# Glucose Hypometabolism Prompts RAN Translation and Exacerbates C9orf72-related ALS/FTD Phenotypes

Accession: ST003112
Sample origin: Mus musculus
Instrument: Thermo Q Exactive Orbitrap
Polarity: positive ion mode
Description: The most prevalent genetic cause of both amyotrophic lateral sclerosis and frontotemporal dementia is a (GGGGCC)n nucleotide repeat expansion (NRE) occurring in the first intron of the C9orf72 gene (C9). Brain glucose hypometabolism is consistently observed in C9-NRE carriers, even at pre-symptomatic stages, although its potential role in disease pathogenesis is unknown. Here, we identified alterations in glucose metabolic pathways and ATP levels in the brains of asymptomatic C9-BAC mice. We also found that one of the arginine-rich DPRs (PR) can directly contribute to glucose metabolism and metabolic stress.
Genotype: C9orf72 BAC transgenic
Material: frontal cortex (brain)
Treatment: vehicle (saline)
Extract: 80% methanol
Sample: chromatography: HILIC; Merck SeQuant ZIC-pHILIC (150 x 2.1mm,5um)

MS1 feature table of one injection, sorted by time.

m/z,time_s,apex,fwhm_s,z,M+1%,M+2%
118.091,487,1.8e4,6,-,-,-
182.092,487,1.7e4,15,-,-,-
213.093,487,1.7e4,20,-,-,-
190.097,487,1.6e4,24,-,-,-
137.071,488,1.4e5,29,-,-,-
327.157,488,1.3e5,9,-,-,-
217.154,488,1.1e5,11,-,-,-
342.151,488,1.0e5,9,-,-,-
231.133,488,7.6e4,11,-,-,-
219.018,488,6.9e4,12,-,-,-
302.206,488,6.6e4,10,-,-,-
110.060,488,6.4e4,86,-,-,-
163.053,488,5.8e4,29,-,-,-
123.091,488,5.1e4,91,-,-,-
205.118,488,4.9e4,9,-,-,-
184.096,488,3.8e4,18,-,-,-
221.016,488,3.3e4,11,-,-,-
267.133,488,3.1e4,9,-,-,-
126.102,488,2.9e4,73,-,-,-
165.136,488,2.7e4,67,-,-,-
76.076,488,2.1e4,74,-,-,-
200.026,488,2.1e4,6,-,-,-
168.076,488,2.1e4,45,-,-,-
175.118,488,2.0e4,14,-,-,-
127.058,488,1.9e4,44,-,-,-
214.038,488,1.9e4,10,-,-,-
220.070,488,1.6e4,5,-,-,-
322.054,490,2.8e5,10,1,11,-
160.034,490,9.2e4,11,-,-,-
328.061,490,7.8e4,14,-,-,-
347.106,490,7.6e4,11,-,-,-
299.117,490,6.6e4,10,-,-,-
245.160,490,6.2e4,10,-,-,-
186.087,490,4.1e4,9,-,-,-
239.087,490,3.8e4,9,-,-,-
399.161,490,3.4e4,9,-,-,-
405.198,490,3.2e4,45,-,-,-
198.025,490,2.5e4,11,-,-,-
271.053,490,2.5e4,9,-,-,-
188.054,490,2.3e4,24,-,-,-
318.022,490,2.1e4,10,-,-,-
199.001,490,2.1e4,84,-,-,-
285.094,490,1.9e4,11,-,-,-
196.003,490,1.8e4,79,-,-,-
160.180,490,1.8e4,24,-,-,-
259.189,490,1.6e4,11,-,-,-
142.097,490,1.6e4,32,-,-,-
113.071,491,1.5e5,25,-,-,-
158.092,491,9.7e4,12,-,-,-
255.064,491,7.9e4,12,-,-,-
277.046,491,5.1e4,11,-,-,-
157.076,491,2.8e4,22,-,-,-
207.080,491,2.7e4,14,-,-,-
184.107,491,2.5e4,53,-,-,-
464.068,491,2.2e4,12,-,-,-
113.090,491,2.0e4,68,-,-,-
423.092,491,1.9e4,12,-,-,-
223.052,491,1.7e4,25,-,-,-
182.084,492,8.2e4,17,-,-,-
163.126,492,3.1e4,56,-,-,-
176.139,492,2.7e4,15,-,-,-
123.099,492,1.9e4,98,-,-,-
260.043,492,1.8e4,52,-,-,-
153.065,493,3.9e4,81,-,-,-
170.081,493,2.8e4,76,-,-,-
758.218,493,2.5e4,74,-,-,-
286.941,493,1.6e4,16,-,-,-
164.091,495,6.1e4,12,-,-,-
106.971,495,2.5e4,58,-,-,-
227.069,495,2.3e4,71,-,-,-
263.060,495,2.1e4,9,-,-,-
182.025,495,2.0e4,20,-,-,-
183.024,495,1.9e4,24,-,-,-
108.044,495,1.7e4,12,-,-,-
196.117,495,1.7e4,15,-,-,-
241.078,496,1.6e5,10,-,-,-
146.165,496,1.3e5,63,-,-,-
208.074,496,7.0e4,170,-,-,-
688.153,496,6.4e4,15,-,-,-
180.978,496,3.5e4,47,-,-,-
181.019,496,1.4e4,10,-,-,-
166.051,497,1.0e5,134,-,-,-
161.092,497,5.3e4,14,-,-,-
166.054,497,4.0e4,75,-,-,-
288.202,497,2.5e4,10,-,-,-
226.072,497,2.0e4,20,-,-,-
99.091,497,1.8e4,25,-,-,-
139.017,498,1.0e5,35,-,-,-
109.076,498,5.3e4,80,-,-,-
98.060,498,1.7e4,14,-,-,-
98.975,498,1.5e4,14,-,-,-
106.111,500,2.2e5,17,-,-,-
274.091,500,3.5e4,7,-,-,-
346.109,500,2.4e4,11,-,-,-
338.882,500,2.1e4,12,-,-,-
105.104,501,2.8e5,9,-,-,-
147.117,501,2.2e5,19,-,-,-
190.143,501,2.0e5,12,1,12,-
393.296,501,3.9e4,68,-,-,-
89.107,501,3.3e4,36,-,-,-
